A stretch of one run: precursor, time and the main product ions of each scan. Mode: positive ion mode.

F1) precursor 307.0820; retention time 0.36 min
62.9824 9
80.9484 40
104.9924 8
132.0031 12
162.9975 8
164.9187 17
180.8945 14
181.0080 17
191.0402 100
191.0755 12

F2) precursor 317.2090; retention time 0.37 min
80.9483 100
82.9453 65
140.9032 4
154.9689 3
164.9301 2
191.0401 8
198.8620 10
200.8587 5
256.8203 3
258.8171 3

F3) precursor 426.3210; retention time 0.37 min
62.9825 4
80.9483 33
82.9453 8
135.0027 100
191.0404 14
192.9614 4
250.9194 10
252.9159 8
308.8772 4
310.8752 8

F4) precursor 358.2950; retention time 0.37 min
80.9483 100
82.9453 22
135.0025 15
164.9199 63
174.0144 19
181.0080 16
184.8889 20
184.9790 8
222.8783 18
239.1099 18

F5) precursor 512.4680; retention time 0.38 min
80.9483 91
82.9453 49
96.9221 62
135.0029 30
162.0136 26
162.0496 35
164.9194 100
186.9120 25
222.8791 27
280.0916 33

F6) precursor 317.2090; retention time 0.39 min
80.9483 100
82.9453 61
140.9034 4
154.9687 4
191.0399 11
198.8619 9
200.8592 4
200.9745 3
258.8170 3
258.9316 4

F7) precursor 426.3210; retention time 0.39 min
80.9483 32
82.9451 8
135.0028 100
164.9198 8
191.0405 11
192.9612 5
250.9201 8
252.9154 8
308.8775 6
310.8753 8

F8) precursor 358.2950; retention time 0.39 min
80.9483 100
82.9453 17
135.0026 37
164.9202 83
174.0144 9
180.8936 16
222.8787 20
239.1107 8
290.8651 9
298.9620 17

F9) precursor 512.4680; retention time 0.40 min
62.9822 11
80.9484 82
82.9452 34
96.9222 32
98.9193 10
135.0029 36
162.0132 21
162.0499 33
164.9194 100
186.9110 11

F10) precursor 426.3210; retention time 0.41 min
62.9824 15
80.9483 45
82.9452 12
135.0028 100
154.9691 19
164.9196 21
170.9426 7
174.0136 17
191.0404 6
380.9619 11

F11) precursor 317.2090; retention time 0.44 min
62.9824 25
80.9484 48
82.9454 22
143.0315 21
154.9689 100
164.9196 22
196.0944 19
197.0983 30
212.9721 37
280.9613 48

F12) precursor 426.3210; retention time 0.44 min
62.9825 13
80.9483 76
135.0029 87
154.9696 16
164.9196 100
174.0139 43
176.0658 11
214.9904 10
274.9456 9
367.9760 16

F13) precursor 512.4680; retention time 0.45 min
62.9825 6
80.9484 11
164.9201 30
176.0657 100
177.0688 3
184.9796 6
218.0747 3
234.0238 6
338.1181 21
405.7922 3

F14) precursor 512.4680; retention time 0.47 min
62.9824 6
80.9484 8
164.9197 41
176.0658 100
177.0686 5
184.9791 4
248.0841 4
301.2117 4
338.1176 23
458.0081 4

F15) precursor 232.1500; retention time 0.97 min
55.9961 3
60.0814 3
84.9601 13
85.0288 100
86.0970 4
111.9684 12
173.0799 14
174.1271 12
208.9553 15
232.1527 46

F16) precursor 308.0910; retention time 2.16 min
52.9244 23
58.0661 29
70.0227 72
84.8891 24
174.1125 100
220.1170 45
263.9766 30

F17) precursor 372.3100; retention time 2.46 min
91.0546 34
116.9662 17
144.0808 55
191.0178 22
242.0283 21
260.0398 100
283.0561 18
301.0656 64
327.0461 31
345.0561 45

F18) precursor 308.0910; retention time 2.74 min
120.0555 14
133.0633 41
134.0714 12
146.0709 22
216.1493 23
244.1440 100
246.1601 15
262.1553 52
262.9894 15
290.1493 58

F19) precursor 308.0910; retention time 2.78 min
70.0204 17
120.0557 17
133.0629 38
146.0709 14
181.0170 23
216.1497 16
244.1443 100
262.1553 36
262.9907 28
290.1493 48

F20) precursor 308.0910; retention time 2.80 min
70.0212 35
133.0631 40
146.0711 29
181.0166 32
199.0277 28
216.1488 13
244.1438 100
262.1553 46
262.9894 39
290.1494 53

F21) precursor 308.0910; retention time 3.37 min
70.0198 99
104.1074 40
110.8865 26
184.0729 100

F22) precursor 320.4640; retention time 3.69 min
76.0497 63
81.0704 72
97.0650 89
104.1070 100
107.0315 67
120.0805 76
256.9074 64
274.1630 75

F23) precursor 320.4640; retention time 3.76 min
58.0659 2
72.0448 8
120.0809 4
128.1070 100
163.0221 2
275.1749 3

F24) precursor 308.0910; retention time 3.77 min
70.0222 64
138.0487 16
152.0567 23
193.2190 13
262.1799 20
271.7415 13
290.1750 100
290.2086 14

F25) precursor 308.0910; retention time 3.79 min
58.9834 21
70.0216 100
95.0215 18
120.0809 27
152.0569 31
290.1739 97

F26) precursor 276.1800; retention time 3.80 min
56.9656 8
70.0057 21
80.9454 9
116.9664 28
171.0131 9
208.8825 8
235.0442 7
252.8959 6
253.0545 100
253.0785 6

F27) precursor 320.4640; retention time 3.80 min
69.0700 13
101.9468 11
128.1069 26
130.0650 22
256.9081 19
274.0488 43
297.0654 100

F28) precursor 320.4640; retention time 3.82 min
51.9407 11
72.0814 10
256.1086 8
261.0417 14
274.0501 36
275.0520 5
279.0564 5
284.1025 12
297.0658 100
298.0674 11

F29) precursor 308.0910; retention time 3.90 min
70.0190 34
70.0224 100
70.9979 25
114.8564 26
128.0200 24
245.0701 46

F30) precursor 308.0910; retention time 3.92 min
55.0794 17
83.8651 19
104.1077 26
116.1262 19
118.8613 19
241.1107 77
244.1070 19
285.0995 100

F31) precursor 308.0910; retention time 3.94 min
56.9656 29
58.0660 26
70.0196 66
70.0232 41
86.0266 23
137.0459 25
140.0357 22
241.1132 32
285.1003 100

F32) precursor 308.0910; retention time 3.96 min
70.0220 100
244.9267 18
290.0573 19

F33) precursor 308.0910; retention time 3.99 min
70.0222 100
105.0707 25
106.0887 17
120.0807 79
202.1585 43
248.1644 32
279.0982 23

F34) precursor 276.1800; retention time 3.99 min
56.9655 9
70.0072 25
80.9455 11
116.9663 21
197.8915 9
208.8840 6
223.0450 7
235.0422 7
241.0547 8
253.0541 100

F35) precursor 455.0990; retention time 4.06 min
70.0657 8
100.0760 36
125.0005 5
128.0706 100
184.0730 8
328.7911 4
413.2662 23
414.2728 6
414.7417 4

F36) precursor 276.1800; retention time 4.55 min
56.9655 85
58.9611 25
70.0366 100
93.0701 19
99.9874 24
127.8511 19
133.9526 19
145.1001 20
180.8888 33
211.9859 22

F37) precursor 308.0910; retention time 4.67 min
67.0549 24
70.0208 100
81.0705 24
243.0341 21

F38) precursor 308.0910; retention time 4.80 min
69.9259 24
70.0197 100
111.1306 24
119.0851 24
139.9667 24
161.1862 25
191.9445 27

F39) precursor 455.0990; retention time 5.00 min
56.9042 39
89.0605 52
104.1071 46
137.0459 39
174.0582 47
184.0732 53
413.2660 100
415.0309 47

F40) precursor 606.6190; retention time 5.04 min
86.0967 15
103.9433 7
124.9998 15
184.0730 72
193.9662 6
431.2758 100
507.7082 7

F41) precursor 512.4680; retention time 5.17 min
60.0816 4
86.0967 24
104.1072 4
125.0000 17
146.1399 3
184.0732 100
305.0771 3
355.9378 3
357.9862 3

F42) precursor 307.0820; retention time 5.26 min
67.0547 57
70.0644 70
70.0677 100
79.0549 58
81.0703 71
93.0697 65
95.0857 99
107.0858 55
121.1014 62
289.1784 59

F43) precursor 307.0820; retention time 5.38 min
67.0546 44
69.0704 41
70.0644 78
70.0679 100
83.0859 45
93.0700 55
95.0858 61
112.8579 45
180.1279 41
185.1138 41

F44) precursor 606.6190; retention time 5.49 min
114.1030 4
184.0730 16
395.2234 27
413.2368 89
431.2464 100
436.2525 7
449.2584 69
454.2606 7
472.2734 9
589.2662 19

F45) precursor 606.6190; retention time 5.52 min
98.9759 6
104.1074 7
184.0733 6
371.7359 5
395.2249 44
413.2361 93
431.2462 100
449.2585 60
472.2724 9
589.2632 21

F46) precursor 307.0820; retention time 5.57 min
67.0548 47
70.0643 53
70.0676 100
81.0704 45
86.0967 53
93.0703 48
95.0859 44
145.1012 39
184.0735 73
289.1806 40

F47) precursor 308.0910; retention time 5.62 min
70.0205 65
70.0237 100
72.0239 37
86.0968 58
184.0729 71
287.1384 62

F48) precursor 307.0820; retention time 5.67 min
59.0498 68
79.0550 59
95.0494 66
95.0861 83
104.1074 84
105.0703 100
137.9156 63
234.9070 61
261.1801 62
281.1405 59

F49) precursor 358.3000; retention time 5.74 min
60.0816 3
69.9010 4
69.9048 4
71.0861 2
85.0288 76
237.1379 7
251.1549 3
299.2232 3
342.1957 100
343.2033 20

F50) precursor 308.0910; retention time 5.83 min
52.9643 35
70.0211 100
70.0245 50
80.0339 41
141.1763 48
184.0727 63
238.2148 38

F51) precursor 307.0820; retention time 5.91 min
59.0498 73
69.0706 47
70.0653 71
70.0692 100
81.0707 53
84.9600 64
90.9770 46
93.0703 72
95.0856 58
105.0700 53

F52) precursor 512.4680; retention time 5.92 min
56.0862 3
60.0817 3
86.0967 34
98.9846 4
101.0126 4
104.1074 4
124.9999 25
140.0684 21
184.0732 100
185.0764 4

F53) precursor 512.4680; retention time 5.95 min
86.0971 29
124.9997 19
140.0678 27
184.0731 100
222.0288 4
232.2224 4

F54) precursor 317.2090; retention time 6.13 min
55.0550 70
57.0705 98
67.0549 46
71.0862 44
81.0703 79
84.9603 47
88.0759 89
106.0867 100
136.0876 42
317.2108 85

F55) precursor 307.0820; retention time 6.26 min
67.0551 59
70.0663 100
70.0697 33
81.0705 37
84.9603 43
89.0603 39
90.9770 45
95.0858 36
109.1014 49
255.8804 36

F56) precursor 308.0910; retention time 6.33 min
70.0209 100
70.0244 54
86.0970 58
95.0856 46
184.0730 72
211.9449 42
275.1241 44
276.2807 50
286.1579 45

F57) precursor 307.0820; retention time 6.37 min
55.0548 57
57.0706 79
67.0550 85
69.0702 54
70.0656 93
70.0693 100
79.0546 62
91.0547 70
133.1019 55
255.8818 48

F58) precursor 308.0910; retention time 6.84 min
56.9656 61
60.0923 54
81.0703 100
84.9599 58
86.0971 83
89.0602 67
91.0548 57
104.1071 77
184.0727 82
237.1058 73

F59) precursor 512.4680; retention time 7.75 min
86.0968 14
170.9743 19
184.0730 38
201.9927 13
220.0028 11
351.1981 10
406.2165 100
424.2286 11
447.2412 15
466.2364 21

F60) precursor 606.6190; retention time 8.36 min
60.0818 4
86.0968 48
124.9999 28
184.0732 100
190.0643 5
313.1969 6
360.1684 5
540.2217 6
573.4722 5

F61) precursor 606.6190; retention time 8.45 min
84.0849 4
86.0967 37
89.0600 4
124.9997 20
133.0862 4
151.1459 3
182.8819 4
184.0732 100
185.0758 4
440.9041 4

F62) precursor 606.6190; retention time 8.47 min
56.0504 3
57.0707 3
59.0498 5
60.0814 4
81.0703 2
86.0969 38
89.0598 3
94.9420 2
125.0000 23
184.0732 100

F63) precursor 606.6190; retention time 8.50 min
59.0499 5
63.0767 3
73.0294 3
86.0968 32
89.0596 3
104.1075 4
124.9998 27
138.0554 3
184.0731 100
579.7327 4

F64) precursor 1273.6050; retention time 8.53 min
147.1166 15
175.0151 5
184.0732 5
239.0464 6
337.0230 37
393.0857 15
469.1170 10
525.1793 19
581.2418 49
637.3046 100

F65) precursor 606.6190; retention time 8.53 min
57.0706 3
59.0499 2
60.0814 4
71.0736 3
86.0968 31
89.0602 3
124.9998 22
184.0731 100
185.0779 2
479.0198 2

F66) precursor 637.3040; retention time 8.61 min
57.0706 58
83.0496 70
86.0967 20
147.1167 45
184.0730 54
337.0231 78
393.0867 23
525.1813 21
581.2421 100
637.3048 42

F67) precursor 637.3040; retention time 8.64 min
57.0706 45
83.0496 51
86.0970 47
89.0601 33
147.1167 33
184.0733 89
337.0230 66
525.1768 30
581.2418 100
637.3021 37

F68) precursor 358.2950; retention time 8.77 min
57.0707 10
184.0726 37
238.0460 11
334.2901 11
342.1957 100
343.2040 21

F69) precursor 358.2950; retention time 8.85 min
86.0967 14
132.9996 11
178.0394 9
184.0729 57
237.1391 14
342.1963 100
343.2029 23

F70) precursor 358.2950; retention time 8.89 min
184.0730 54
237.1378 13
247.9466 11
342.1949 100
343.2045 16

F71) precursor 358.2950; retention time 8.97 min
79.9172 9
86.0964 8
184.0734 37
342.1956 100
343.2024 30

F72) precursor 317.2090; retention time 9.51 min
98.0205 100

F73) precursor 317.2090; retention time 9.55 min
66.9033 89
169.8498 100

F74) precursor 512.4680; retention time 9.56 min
57.0706 76
64.0151 51
89.0601 100
132.0837 53
133.0858 57
184.0731 63
410.2974 62

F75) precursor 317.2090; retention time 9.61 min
74.0924 90
204.8884 100

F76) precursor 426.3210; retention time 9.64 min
53.0055 22
57.0707 27
138.1278 44
184.0732 45
184.1329 100
408.3820 89
415.4194 27

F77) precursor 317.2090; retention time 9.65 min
65.9278 84
80.9484 100
95.0860 82
245.2561 80

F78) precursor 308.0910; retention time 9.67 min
57.0707 55
59.0498 67
69.0704 59
70.0203 55
70.0237 100
95.0859 61
101.0599 60
134.8405 46
233.9150 48
237.1054 55

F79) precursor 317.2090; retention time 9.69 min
80.9481 100
152.9872 69

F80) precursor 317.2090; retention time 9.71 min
159.1888 100

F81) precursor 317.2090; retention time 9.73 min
55.9371 66
80.9483 100

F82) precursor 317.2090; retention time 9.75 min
53.9367 57
80.9482 100

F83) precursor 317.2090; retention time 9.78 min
80.9482 100
102.1379 19
105.9398 23
187.0006 21
206.1012 21
207.1515 20

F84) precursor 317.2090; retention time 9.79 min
80.9480 100
87.0920 54

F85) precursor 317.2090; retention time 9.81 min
80.9483 100
114.1186 43
129.9226 45
149.1327 43
305.0827 47

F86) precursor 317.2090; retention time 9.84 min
59.9028 58
67.0548 77
80.9482 100
87.9075 77
95.0862 79
146.9640 70
179.2092 68

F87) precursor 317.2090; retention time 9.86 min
57.0351 64
80.9481 100
223.2021 74
248.0088 79

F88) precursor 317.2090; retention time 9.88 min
80.9484 100

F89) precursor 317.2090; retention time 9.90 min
54.0535 47
69.0707 49
80.9484 100
110.9895 38

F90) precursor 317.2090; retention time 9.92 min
80.9483 100
131.0854 40

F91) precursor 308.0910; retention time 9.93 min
70.0208 100
70.0240 37
74.0080 28
76.9672 30
81.0703 45
89.0599 29
95.0860 33
105.0698 33
147.8313 27

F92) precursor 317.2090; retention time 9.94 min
80.9483 100
97.0349 21
109.1007 25
165.9945 17

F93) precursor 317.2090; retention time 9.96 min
52.0004 24
80.9485 100
134.9238 22
262.8683 25
264.9739 23

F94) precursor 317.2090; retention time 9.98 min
80.9484 100
164.8240 19

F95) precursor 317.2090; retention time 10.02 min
60.0758 22
80.9483 100
107.0864 20
224.0746 20
227.8340 24

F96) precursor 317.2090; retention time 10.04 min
56.9981 15
68.9713 15
80.9483 100
179.8117 15
253.2675 15
265.0148 17

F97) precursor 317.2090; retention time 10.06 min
80.9484 100
106.0928 18
171.8168 18

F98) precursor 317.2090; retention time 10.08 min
80.0462 18
80.9482 100
82.0402 14
147.1328 13
210.7906 16
226.0207 15
249.9167 16
255.3015 15
283.7059 17

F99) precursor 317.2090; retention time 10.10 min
52.9482 11
66.0572 11
72.0159 14
72.9352 10
80.9484 100
278.1206 12

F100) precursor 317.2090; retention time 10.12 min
71.0200 11
74.9221 10
80.9482 100
214.2194 12

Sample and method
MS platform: Q Exactive
Preparation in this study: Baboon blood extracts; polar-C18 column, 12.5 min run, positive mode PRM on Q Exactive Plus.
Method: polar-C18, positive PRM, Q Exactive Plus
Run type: pooled QC
Data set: Massive UTEP BB Pos PRM 04192019
